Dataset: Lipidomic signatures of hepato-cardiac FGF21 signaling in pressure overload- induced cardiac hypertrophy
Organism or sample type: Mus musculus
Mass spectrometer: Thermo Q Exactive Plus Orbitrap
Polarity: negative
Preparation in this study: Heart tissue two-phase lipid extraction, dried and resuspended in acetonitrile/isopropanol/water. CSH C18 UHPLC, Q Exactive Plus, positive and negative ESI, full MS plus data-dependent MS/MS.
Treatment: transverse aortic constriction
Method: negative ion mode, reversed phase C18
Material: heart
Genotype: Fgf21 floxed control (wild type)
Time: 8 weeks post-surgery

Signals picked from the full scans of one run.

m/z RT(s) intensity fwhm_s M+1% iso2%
235.145 441 7.0e4 27 - -
158.892 442 2.4e5 8 - -
889.453 442 2.2e5 9 45 -
946.409 442 2.1e5 8 - -
840.517 442 1.6e5 9 - -
206.850 442 1.6e5 30 - -
180.855 442 1.4e5 17 - -
212.845 442 8.1e4 16 - -
160.973 442 7.9e4 29 - -
595.023 442 6.7e4 16 - -
178.858 443 3.9e5 27 - -
182.860 443 2.4e5 20 - -
920.460 443 2.3e5 10 - -
888.450 443 2.2e5 8 - -
182.855 443 1.9e5 17 - -
179.856 443 1.5e5 23 - -
214.851 443 1.5e5 18 - -
211.849 443 1.4e5 19 - -
207.878 443 1.4e5 27 - -
161.912 443 1.3e5 16 - -
214.846 443 1.1e5 32 - -
205.877 443 1.1e5 22 - -
871.463 443 9.1e4 8 - -
206.878 443 7.6e4 8 - -
583.040 443 7.4e4 25 - -
253.119 443 6.3e4 27 - -
944.411 444 3.4e5 8 56 -
179.859 444 2.2e5 29 - -
210.848 444 2.2e5 15 - -
176.858 444 1.9e5 12 - -
826.562 444 1.6e5 17 - -
338.858 444 1.3e5 20 - -
875.461 444 1.3e5 9 - -
298.156 444 9.7e4 28 - -
734.514 444 9.3e4 12 - -
208.848 444 9.3e4 9 - -
841.520 444 9.0e4 12 - -
816.556 444 8.0e4 7 50 -
209.880 444 7.9e4 14 - -
762.566 444 6.8e4 22 - -
497.024 444 6.6e4 28 - -
673.051 444 6.0e4 8 - -
176.071 444 5.9e4 27 - -
862.561 444 5.9e4 16 - -
240.825 445 3.6e5 22 - -
725.642 445 2.6e5 43 - -
844.596 445 1.4e5 27 - -
840.622 445 9.3e4 28 - -
180.988 445 7.4e4 29 - -
533.042 445 6.9e4 17 - -
911.430 445 6.2e4 10 62 -
836.546 446 3.9e5 12 57 17
244.823 446 3.9e5 21 - -
336.856 446 3.1e5 23 - -
245.824 446 2.6e5 18 - -
248.826 446 2.4e5 17 - -
242.823 446 2.4e5 22 - -
333.857 446 2.1e5 21 - -
265.148 446 1.8e5 17 - -
325.181 446 1.6e5 40 - -
335.857 446 1.5e5 14 - -
204.878 446 8.6e4 22 - -
162.998 446 7.0e4 28 - -
356.999 446 6.4e4 13 - -
334.856 447 2.0e5 16 - -
330.858 447 1.8e5 14 - -
258.901 447 1.6e5 18 - -
332.856 447 1.2e5 16 - -
201.858 448 2.8e5 24 - -
861.594 448 1.3e5 19 - -
198.863 448 1.3e5 16 - -
839.619 448 1.2e5 27 - -
247.000 448 9.9e4 25 - -
870.551 448 9.1e4 12 41 -
304.866 448 7.5e4 17 - -
529.031 448 6.9e4 26 - -
565.049 448 6.0e4 16 - -
156.980 449 1.0e5 123 - -
200.850 449 7.1e4 16 - -
247.824 449 6.7e4 17 - -
198.903 449 6.2e4 8 - -
156.065 450 6.0e4 26 - -
172.097 451 3.7e5 63 - -
913.454 451 1.2e5 11 - -
241.010 451 9.3e4 43 - -
216.853 451 8.9e4 14 - -
218.988 452 1.1e5 21 - -
864.450 452 8.5e4 12 75 -
897.459 452 7.5e4 7 - -
243.953 452 7.1e4 12 - -
1207.770 453 2.3e5 7 66 29
752.525 453 1.9e5 9 42 -
178.858 453 1.5e5 4 - -
340.204 453 1.4e5 29 - -
245.895 453 1.2e5 9 - -
192.988 453 8.4e4 33 - -
212.910 453 8.4e4 17 - -
339.008 453 7.7e4 34 - -
207.004 453 6.8e4 17 - -
305.023 453 6.3e4 16 - -
230.987 453 6.1e4 8 - -
199.850 454 2.8e5 14 - -
244.897 454 1.4e5 11 - -
875.566 454 9.8e4 9 65 -
487.021 454 7.0e4 12 - -
202.856 454 7.0e4 22 - -
353.025 454 6.8e4 16 - -
215.845 454 6.7e4 8 - -
228.905 454 6.1e4 9 - -
152.996 454 5.9e4 25 - -
551.033 454 5.9e4 21 - -
243.899 455 3.3e5 8 - -
186.112 455 1.7e5 29 - -
219.113 455 1.2e5 34 - -
243.906 455 9.6e4 17 - -
369.000 455 8.7e4 17 - -
267.006 455 7.1e4 26 - -
183.916 455 6.9e4 11 - -
319.002 455 6.3e4 22 - -
300.992 455 5.8e4 20 - -
763.604 455 1.1e5 26 - -
373.011 455 9.6e4 12 - -
259.001 455 9.5e4 29 - -
212.997 455 7.8e4 13 - -
341.858 456 5.9e4 10 - -
766.540 457 3.8e5 6 - -
279.171 457 9.1e4 66 - -
768.547 457 7.5e4 9 - -
794.572 457 6.3e4 8 - -
742.633 458 8.5e4 22 - -
342.856 458 8.2e4 15 - -
308.998 458 6.8e4 18 - -
369.036 458 6.4e4 19 - -
483.009 458 6.0e4 23 - -
762.601 459 2.4e5 28 - -
273.017 459 7.1e4 23 - -
166.086 459 6.4e4 27 - -
515.052 459 5.9e4 16 - -
511.040 460 6.6e4 22 - -
235.930 460 6.4e4 17 - -
219.004 460 6.2e4 19 - -
236.930 461 1.3e5 21 - -
864.613 461 7.5e4 5 - -
333.018 461 7.4e4 18 - -
479.034 461 6.9e4 22 - -
230.931 462 1.0e5 15 - -
371.015 462 8.3e4 19 - -
188.997 462 7.7e4 29 - -
365.025 462 7.3e4 14 - -
226.994 462 7.2e4 20 - -
455.014 462 6.5e4 22 - -
525.019 462 6.0e4 15 - -
186.887 463 3.8e5 29 - -
154.973 463 8.8e4 6 - -
172.888 463 7.9e4 28 - -
238.932 463 7.8e4 5 - -
301.012 463 6.0e4 17 - -
198.941 464 3.5e5 35 - -
155.886 464 3.5e5 29 - -
158.885 464 3.1e5 65 - -
160.885 464 2.1e5 26 - -
221.878 464 1.8e5 11 - -
218.877 464 1.4e5 55 - -
1029.525 464 1.0e5 7 - -
672.498 464 9.2e4 6 - -
579.027 464 7.9e4 20 - -
519.026 464 6.1e4 29 - -
1027.522 465 2.9e5 17 - -
216.879 465 2.4e5 29 - -
219.878 465 2.3e5 62 - -
862.562 465 2.1e5 11 57 -
175.888 465 1.0e5 31 - -
180.972 465 9.1e4 14 - -
202.993 465 7.8e4 35 - -
178.977 465 6.9e4 11 - -
397.031 465 6.6e4 11 - -
231.004 465 6.3e4 22 - -
159.884 466 3.9e5 27 - -
192.889 466 3.7e5 26 - -
220.877 466 3.1e5 8 - -
157.884 466 2.2e5 29 - -
887.565 466 1.9e5 7 - -
178.887 466 1.8e5 34 - -
283.264 466 1.0e5 9 - -
447.027 466 9.7e4 14 - -
283.001 466 9.0e4 4 - -
206.972 466 8.0e4 9 - -
206.942 467 2.7e5 48 - -
200.939 467 2.5e5 53 - -
870.446 467 1.9e5 6 - -
877.737 467 1.2e5 7 - -
180.889 467 1.0e5 16 - -
176.886 467 9.7e4 48 - -
327.233 467 8.1e4 13 - -
174.076 467 7.9e4 12 - -
389.006 467 7.7e4 12 - -
789.585 467 2.3e5 12 35 -
224.879 467 2.0e5 9 - -
871.445 467 1.9e5 6 39 -
589.031 467 7.9e4 8 - -
